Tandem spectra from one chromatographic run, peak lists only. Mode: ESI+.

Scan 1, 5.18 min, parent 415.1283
397.118 -> I=100
415.129 -> I=17

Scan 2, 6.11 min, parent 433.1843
83.049 -> I=10
93.070 -> I=8
95.049 -> I=7
95.085 -> I=8
97.065 -> I=7
105.070 -> I=7
107.085 -> I=8
109.065 -> I=11
119.086 -> I=14
121.101 -> I=6
123.081 -> I=8
131.085 -> I=8
135.080 -> I=8
145.101 -> I=8
157.101 -> I=10
161.096 -> I=6
163.112 -> I=6
169.101 -> I=6
171.117 -> I=6
187.112 -> I=6
199.112 -> I=6
203.107 -> I=6
221.133 -> I=8
225.127 -> I=6
243.138 -> I=7
309.149 -> I=7
351.197 -> I=7
369.170 -> I=10
369.209 -> I=6
371.183 -> I=10
379.192 -> I=8
397.204 -> I=10
401.164 -> I=7
415.167 -> I=21
415.218 -> I=14
433.179 -> I=100

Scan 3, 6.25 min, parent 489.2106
93.070 -> I=8
95.049 -> I=10
97.065 -> I=8
105.070 -> I=7
107.085 -> I=15
109.065 -> I=8
109.101 -> I=9
119.086 -> I=15
121.065 -> I=10
121.101 -> I=11
123.081 -> I=9
131.085 -> I=7
135.080 -> I=10
145.101 -> I=10
149.096 -> I=11
151.075 -> I=7
159.081 -> I=9
159.117 -> I=7
161.096 -> I=7
165.092 -> I=8
171.080 -> I=8
171.117 -> I=8
175.076 -> I=9
181.086 -> I=7
189.091 -> I=9
195.118 -> I=7
201.092 -> I=8
209.134 -> I=8
211.112 -> I=10
211.148 -> I=7
215.106 -> I=8
353.174 -> I=7
453.191 -> I=8
471.215 -> I=10
471.241 -> I=10
489.206 -> I=100

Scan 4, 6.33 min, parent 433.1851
81.070 -> I=8
83.049 -> I=8
93.070 -> I=9
95.049 -> I=10
95.085 -> I=10
105.070 -> I=8
107.085 -> I=11
109.065 -> I=11
119.086 -> I=10
121.065 -> I=9
121.101 -> I=7
123.081 -> I=10
133.102 -> I=8
145.101 -> I=7
147.080 -> I=8
157.101 -> I=8
159.117 -> I=9
173.096 -> I=9
173.133 -> I=9
175.112 -> I=8
177.091 -> I=9
191.107 -> I=10
195.117 -> I=8
309.148 -> I=8
309.185 -> I=13
355.155 -> I=8
369.169 -> I=12
369.208 -> I=7
371.183 -> I=10
387.180 -> I=12
397.159 -> I=8
397.203 -> I=13
401.165 -> I=11
415.167 -> I=26
415.214 -> I=20
433.179 -> I=100

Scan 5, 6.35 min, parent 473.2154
81.070 -> I=47
83.049 -> I=64
91.054 -> I=47
93.070 -> I=56
95.049 -> I=59
105.070 -> I=72
107.085 -> I=60
109.065 -> I=100
119.086 -> I=81
121.065 -> I=50
121.101 -> I=56
123.081 -> I=77
133.065 -> I=49
133.101 -> I=72
135.080 -> I=73
137.096 -> I=53
149.096 -> I=44
153.054 -> I=43
157.101 -> I=48
159.081 -> I=44
161.096 -> I=54
171.080 -> I=43
171.117 -> I=77
177.091 -> I=75
197.096 -> I=50
211.112 -> I=43
215.108 -> I=45
251.143 -> I=44
265.122 -> I=58
373.219 -> I=45
411.215 -> I=43
429.182 -> I=52
429.236 -> I=52
437.194 -> I=48
441.246 -> I=46
455.210 -> I=88

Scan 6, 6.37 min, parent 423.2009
81.070 -> I=19
83.049 -> I=20
95.049 -> I=20
95.086 -> I=18
105.070 -> I=17
107.086 -> I=25
109.101 -> I=16
119.086 -> I=15
121.102 -> I=21
123.081 -> I=17
133.101 -> I=18
135.081 -> I=16
143.086 -> I=16
145.101 -> I=20
151.076 -> I=16
157.102 -> I=15
159.081 -> I=21
161.097 -> I=16
163.076 -> I=15
171.117 -> I=24
173.097 -> I=16
175.111 -> I=20
177.091 -> I=15
187.112 -> I=21
203.106 -> I=15
215.107 -> I=16
327.159 -> I=15
341.175 -> I=16
359.187 -> I=20
369.170 -> I=19
379.208 -> I=18
387.178 -> I=35
388.183 -> I=21
405.193 -> I=42
406.189 -> I=15
423.199 -> I=100

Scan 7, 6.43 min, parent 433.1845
93.070 -> I=59
95.049 -> I=66
95.086 -> I=49
105.070 -> I=46
107.086 -> I=52
109.065 -> I=48
109.101 -> I=44
119.086 -> I=69
121.065 -> I=51
121.101 -> I=60
123.080 -> I=50
133.101 -> I=50
135.080 -> I=49
137.096 -> I=51
145.101 -> I=52
151.075 -> I=59
157.102 -> I=59
159.080 -> I=43
159.117 -> I=49
161.096 -> I=75
173.097 -> I=58
175.112 -> I=43
195.117 -> I=45
215.107 -> I=46
253.123 -> I=44
309.149 -> I=42
351.158 -> I=53
351.196 -> I=63
369.169 -> I=53
369.207 -> I=61
387.178 -> I=52
397.162 -> I=69
397.203 -> I=65
401.162 -> I=59
415.164 -> I=100
415.221 -> I=87

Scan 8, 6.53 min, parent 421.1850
81.070 -> I=10
95.049 -> I=11
95.086 -> I=16
105.070 -> I=11
107.086 -> I=13
109.065 -> I=10
119.086 -> I=14
121.065 -> I=12
121.101 -> I=12
123.081 -> I=10
133.101 -> I=10
135.080 -> I=13
149.096 -> I=10
157.101 -> I=13
159.080 -> I=12
159.117 -> I=13
161.096 -> I=10
169.101 -> I=11
173.096 -> I=11
183.117 -> I=12
213.128 -> I=10
225.127 -> I=12
283.170 -> I=10
297.149 -> I=10
311.164 -> I=13
339.196 -> I=13
357.169 -> I=17
357.207 -> I=11
367.191 -> I=12
385.164 -> I=15
385.206 -> I=20
386.166 -> I=10
403.168 -> I=25
403.214 -> I=15
404.178 -> I=12
421.179 -> I=100

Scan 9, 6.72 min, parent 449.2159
81.070 -> I=17
83.049 -> I=16
93.070 -> I=18
95.049 -> I=17
95.086 -> I=21
97.065 -> I=15
105.070 -> I=19
107.085 -> I=20
109.065 -> I=22
119.086 -> I=20
121.065 -> I=15
121.101 -> I=18
123.081 -> I=18
135.081 -> I=19
137.096 -> I=20
145.101 -> I=23
147.081 -> I=14
149.096 -> I=15
157.102 -> I=17
159.081 -> I=15
159.117 -> I=19
161.096 -> I=27
173.096 -> I=18
175.112 -> I=17
177.092 -> I=17
187.112 -> I=15
189.091 -> I=15
199.112 -> I=16
203.107 -> I=17
241.122 -> I=15
385.200 -> I=17
413.192 -> I=15
413.234 -> I=16
431.161 -> I=20
431.212 -> I=39
449.221 -> I=100

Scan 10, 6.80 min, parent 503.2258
81.070 -> I=8
83.049 -> I=10
95.086 -> I=15
97.064 -> I=10
105.070 -> I=11
107.086 -> I=15
109.065 -> I=18
109.101 -> I=10
119.086 -> I=16
121.065 -> I=9
121.101 -> I=10
123.080 -> I=14
131.086 -> I=8
133.101 -> I=12
135.080 -> I=9
145.101 -> I=11
149.096 -> I=8
157.101 -> I=11
159.081 -> I=13
159.117 -> I=12
161.096 -> I=12
169.101 -> I=8
171.117 -> I=10
173.096 -> I=10
175.112 -> I=13
197.133 -> I=8
199.112 -> I=9
201.091 -> I=9
203.106 -> I=9
213.127 -> I=8
215.107 -> I=9
229.123 -> I=8
425.187 -> I=9
467.209 -> I=8
485.217 -> I=14
503.227 -> I=100

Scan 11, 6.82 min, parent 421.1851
93.070 -> I=32
95.086 -> I=37
105.070 -> I=30
107.086 -> I=32
109.065 -> I=31
109.101 -> I=29
119.086 -> I=36
121.065 -> I=29
133.101 -> I=39
135.080 -> I=42
147.081 -> I=30
149.096 -> I=35
157.101 -> I=32
159.117 -> I=32
171.117 -> I=33
173.096 -> I=35
187.112 -> I=38
199.112 -> I=32
215.107 -> I=30
217.123 -> I=32
269.154 -> I=35
279.138 -> I=31
281.152 -> I=31
311.165 -> I=38
325.144 -> I=38
339.159 -> I=32
339.196 -> I=31
343.154 -> I=35
357.170 -> I=49
357.208 -> I=36
359.184 -> I=34
375.181 -> I=36
385.162 -> I=35
385.204 -> I=55
403.170 -> I=100
403.215 -> I=38

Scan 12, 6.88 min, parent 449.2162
81.070 -> I=14
83.049 -> I=14
93.070 -> I=13
95.086 -> I=20
105.070 -> I=14
107.085 -> I=20
109.065 -> I=17
111.080 -> I=12
119.086 -> I=20
121.065 -> I=16
121.101 -> I=16
123.080 -> I=20
133.101 -> I=18
135.080 -> I=15
143.085 -> I=15
145.101 -> I=21
147.081 -> I=12
157.101 -> I=15
159.081 -> I=15
161.096 -> I=15
163.112 -> I=18
173.096 -> I=14
185.133 -> I=14
187.112 -> I=17
189.091 -> I=16
203.106 -> I=17
229.123 -> I=17
353.174 -> I=15
385.200 -> I=20
395.225 -> I=12
403.171 -> I=12
413.193 -> I=23
414.198 -> I=13
417.189 -> I=14
431.208 -> I=27
449.222 -> I=100

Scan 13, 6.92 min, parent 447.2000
81.070 -> I=8
95.049 -> I=12
95.085 -> I=8
105.070 -> I=7
107.086 -> I=11
109.065 -> I=8
117.070 -> I=7
119.085 -> I=8
121.101 -> I=11
123.080 -> I=8
133.101 -> I=8
135.080 -> I=10
137.096 -> I=7
143.085 -> I=7
147.080 -> I=7
147.116 -> I=8
157.101 -> I=8
159.116 -> I=8
161.096 -> I=8
171.116 -> I=9
173.096 -> I=7
183.116 -> I=8
185.132 -> I=7
215.107 -> I=7
295.168 -> I=7
365.173 -> I=7
365.211 -> I=10
369.170 -> I=7
383.222 -> I=7
393.207 -> I=7
411.175 -> I=7
411.216 -> I=9
415.174 -> I=7
429.182 -> I=20
429.242 -> I=12
447.198 -> I=100

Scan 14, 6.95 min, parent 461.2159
81.070 -> I=12
83.049 -> I=10
93.070 -> I=14
95.049 -> I=12
95.086 -> I=16
105.070 -> I=11
107.086 -> I=18
109.065 -> I=17
109.101 -> I=9
119.086 -> I=15
121.065 -> I=11
121.101 -> I=14
131.085 -> I=11
133.101 -> I=14
135.080 -> I=12
145.101 -> I=12
147.080 -> I=10
147.117 -> I=9
149.096 -> I=9
157.101 -> I=12
159.117 -> I=15
161.095 -> I=16
171.117 -> I=15
173.096 -> I=12
185.096 -> I=9
191.107 -> I=10
199.111 -> I=9
201.091 -> I=9
211.112 -> I=10
251.144 -> I=9
379.190 -> I=9
397.202 -> I=10
415.214 -> I=9
425.192 -> I=16
443.210 -> I=18
461.221 -> I=100

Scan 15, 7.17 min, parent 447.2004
83.049 -> I=9
93.070 -> I=8
95.049 -> I=11
95.085 -> I=15
107.085 -> I=12
109.065 -> I=14
119.086 -> I=12
121.101 -> I=11
123.080 -> I=11
131.085 -> I=9
133.101 -> I=10
135.081 -> I=12
137.096 -> I=11
145.101 -> I=11
151.075 -> I=9
157.101 -> I=9
159.080 -> I=8
159.117 -> I=12
161.096 -> I=10
171.117 -> I=11
173.096 -> I=14
177.091 -> I=11
187.112 -> I=11
199.111 -> I=9
201.091 -> I=9
229.122 -> I=8
295.169 -> I=8
365.211 -> I=10
383.183 -> I=10
383.222 -> I=9
411.179 -> I=12
411.217 -> I=11
415.173 -> I=10
429.182 -> I=24
429.231 -> I=14
447.198 -> I=100

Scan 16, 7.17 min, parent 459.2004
81.070 -> I=9
83.049 -> I=6
93.070 -> I=6
95.049 -> I=7
95.085 -> I=7
107.085 -> I=9
109.065 -> I=11
109.101 -> I=9
119.085 -> I=11
123.080 -> I=8
133.101 -> I=8
135.080 -> I=7
137.096 -> I=6
143.085 -> I=6
145.101 -> I=7
147.080 -> I=8
149.096 -> I=6
157.100 -> I=8
159.080 -> I=5
159.116 -> I=8
161.095 -> I=6
163.111 -> I=6
169.100 -> I=6
173.095 -> I=6
175.111 -> I=7
187.111 -> I=6
195.116 -> I=5
197.132 -> I=6
225.126 -> I=7
227.106 -> I=6
377.210 -> I=6
395.223 -> I=6
413.193 -> I=8
441.179 -> I=15
441.232 -> I=7
459.196 -> I=100

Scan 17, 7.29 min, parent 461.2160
81.070 -> I=11
83.049 -> I=10
93.070 -> I=11
95.049 -> I=12
95.086 -> I=15
105.070 -> I=10
107.086 -> I=17
109.065 -> I=9
109.101 -> I=16
111.080 -> I=10
119.086 -> I=18
121.065 -> I=11
121.101 -> I=11
123.081 -> I=16
133.101 -> I=19
135.080 -> I=12
145.101 -> I=15
151.076 -> I=10
157.101 -> I=11
159.080 -> I=11
161.096 -> I=15
163.075 -> I=9
173.096 -> I=9
173.133 -> I=10
175.112 -> I=11
185.097 -> I=9
185.133 -> I=10
195.117 -> I=10
199.112 -> I=12
217.123 -> I=9
267.138 -> I=9
389.252 -> I=15
397.201 -> I=11
425.194 -> I=12
443.204 -> I=29
461.221 -> I=100

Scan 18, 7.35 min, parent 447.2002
83.049 -> I=8
93.070 -> I=8
95.085 -> I=7
97.065 -> I=7
105.070 -> I=9
107.086 -> I=11
109.064 -> I=8
109.101 -> I=8
119.085 -> I=9
123.081 -> I=10
133.101 -> I=9
135.080 -> I=7
145.101 -> I=10
147.080 -> I=6
149.096 -> I=8
157.101 -> I=7
159.116 -> I=7
161.095 -> I=9
169.101 -> I=7
173.095 -> I=8
175.111 -> I=7
185.132 -> I=7
187.111 -> I=6
191.106 -> I=7
201.127 -> I=8
239.142 -> I=6
365.210 -> I=8
383.184 -> I=9
385.197 -> I=7
401.196 -> I=8
411.177 -> I=9
411.217 -> I=8
415.172 -> I=8
429.182 -> I=22
429.231 -> I=9
447.198 -> I=100

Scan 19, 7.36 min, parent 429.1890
81.070 -> I=4
83.049 -> I=5
93.070 -> I=5
95.085 -> I=6
105.070 -> I=7
107.085 -> I=5
109.065 -> I=7
109.101 -> I=4
119.085 -> I=4
121.101 -> I=4
131.085 -> I=4
135.080 -> I=5
149.096 -> I=4
157.101 -> I=4
159.080 -> I=6
159.117 -> I=6
161.096 -> I=5
169.102 -> I=4
171.116 -> I=4
173.097 -> I=5
175.111 -> I=4
183.117 -> I=5
187.111 -> I=4
215.106 -> I=4
277.158 -> I=4
351.159 -> I=4
365.211 -> I=5
367.187 -> I=6
383.186 -> I=6
385.199 -> I=5
388.181 -> I=4
393.206 -> I=6
394.192 -> I=5
411.172 -> I=10
411.226 -> I=8
429.188 -> I=100

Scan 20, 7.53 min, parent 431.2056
81.070 -> I=5
83.049 -> I=7
93.070 -> I=6
95.086 -> I=8
105.070 -> I=6
107.086 -> I=11
119.086 -> I=10
121.102 -> I=6
123.080 -> I=9
131.086 -> I=5
133.102 -> I=7
135.081 -> I=8
145.101 -> I=8
149.097 -> I=6
159.117 -> I=8
161.096 -> I=7
163.076 -> I=6
163.112 -> I=14
173.096 -> I=7
197.133 -> I=6
209.133 -> I=5
215.107 -> I=6
225.127 -> I=6
229.123 -> I=6
245.117 -> I=6
293.153 -> I=5
307.169 -> I=6
339.197 -> I=6
349.181 -> I=7
367.190 -> I=12
385.201 -> I=7
395.180 -> I=10
395.223 -> I=7
413.190 -> I=14
413.236 -> I=8
431.210 -> I=100

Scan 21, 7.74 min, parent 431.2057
93.070 -> I=5
95.049 -> I=6
95.086 -> I=6
105.070 -> I=6
107.085 -> I=8
109.101 -> I=6
119.086 -> I=9
121.101 -> I=9
131.086 -> I=5
133.101 -> I=7
135.081 -> I=6
145.101 -> I=8
147.117 -> I=5
149.096 -> I=5
157.102 -> I=6
161.096 -> I=6
163.112 -> I=14
171.117 -> I=7
173.096 -> I=5
175.112 -> I=5
187.112 -> I=6
197.133 -> I=6
201.128 -> I=6
213.128 -> I=6
225.128 -> I=6
349.180 -> I=6
353.176 -> I=6
367.190 -> I=11
367.228 -> I=5
385.200 -> I=8
387.178 -> I=5
395.178 -> I=9
395.224 -> I=6
413.192 -> I=17
413.236 -> I=7
431.210 -> I=100

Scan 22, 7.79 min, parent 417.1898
95.085 -> I=5
107.085 -> I=5
109.101 -> I=4
119.085 -> I=5
121.101 -> I=6
123.080 -> I=5
133.101 -> I=4
135.080 -> I=4
145.101 -> I=4
157.101 -> I=5
159.116 -> I=4
161.096 -> I=5
171.116 -> I=5
173.096 -> I=5
183.117 -> I=4
185.096 -> I=4
187.111 -> I=4
211.111 -> I=5
229.122 -> I=5
255.137 -> I=4
311.163 -> I=4
311.201 -> I=4
321.185 -> I=5
339.195 -> I=5
341.172 -> I=4
353.177 -> I=7
353.210 -> I=8
355.188 -> I=5
371.184 -> I=9
373.199 -> I=6
381.167 -> I=4
381.209 -> I=6
385.164 -> I=9
399.172 -> I=12
399.224 -> I=10
417.187 -> I=100

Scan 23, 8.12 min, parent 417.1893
81.070 -> I=4
83.049 -> I=4
95.085 -> I=5
105.070 -> I=6
107.085 -> I=6
109.065 -> I=5
109.101 -> I=5
119.086 -> I=8
133.101 -> I=7
135.080 -> I=5
145.101 -> I=6
157.101 -> I=5
159.116 -> I=5
161.096 -> I=4
171.116 -> I=6
183.116 -> I=5
185.132 -> I=5
187.111 -> I=5
211.148 -> I=4
223.147 -> I=4
229.121 -> I=4
311.162 -> I=5
313.178 -> I=5
339.194 -> I=4
353.171 -> I=4
353.209 -> I=7
355.188 -> I=4
357.205 -> I=5
371.179 -> I=7
371.227 -> I=8
373.199 -> I=6
381.207 -> I=7
385.161 -> I=5
399.171 -> I=11
399.215 -> I=11
417.186 -> I=100

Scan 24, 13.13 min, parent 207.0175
115.964 -> I=100
116.972 -> I=8
133.975 -> I=47
156.991 -> I=12
165.991 -> I=7
184.002 -> I=15

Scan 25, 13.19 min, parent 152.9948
79.997 -> I=7
88.004 -> I=17
88.023 -> I=4
88.952 -> I=22
89.002 -> I=100
97.010 -> I=12
98.007 -> I=72
100.014 -> I=34
101.011 -> I=13
106.963 -> I=6
109.020 -> I=8
111.020 -> I=7
111.968 -> I=91
112.018 -> I=48
115.964 -> I=8
117.959 -> I=33
118.968 -> I=6
129.979 -> I=49
130.017 -> I=5
133.974 -> I=4
135.970 -> I=20
140.975 -> I=10
152.995 -> I=8

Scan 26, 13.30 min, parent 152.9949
79.018 -> I=4
79.997 -> I=5
88.004 -> I=14
88.023 -> I=9
88.952 -> I=24
89.002 -> I=93
97.010 -> I=9
98.007 -> I=56
100.014 -> I=30
101.011 -> I=12
106.963 -> I=6
111.968 -> I=100
112.018 -> I=34
115.964 -> I=7
117.959 -> I=28
129.979 -> I=49
130.017 -> I=10
135.970 -> I=15
140.976 -> I=12
152.995 -> I=5

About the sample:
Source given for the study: environmental samples
MS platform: Q Exactive
Setting: oxycline
Extract: solid phase extraction (PPL), methanol
Material: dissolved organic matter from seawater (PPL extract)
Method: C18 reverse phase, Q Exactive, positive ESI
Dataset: Lab ETNP 2017 and 2018
Accession: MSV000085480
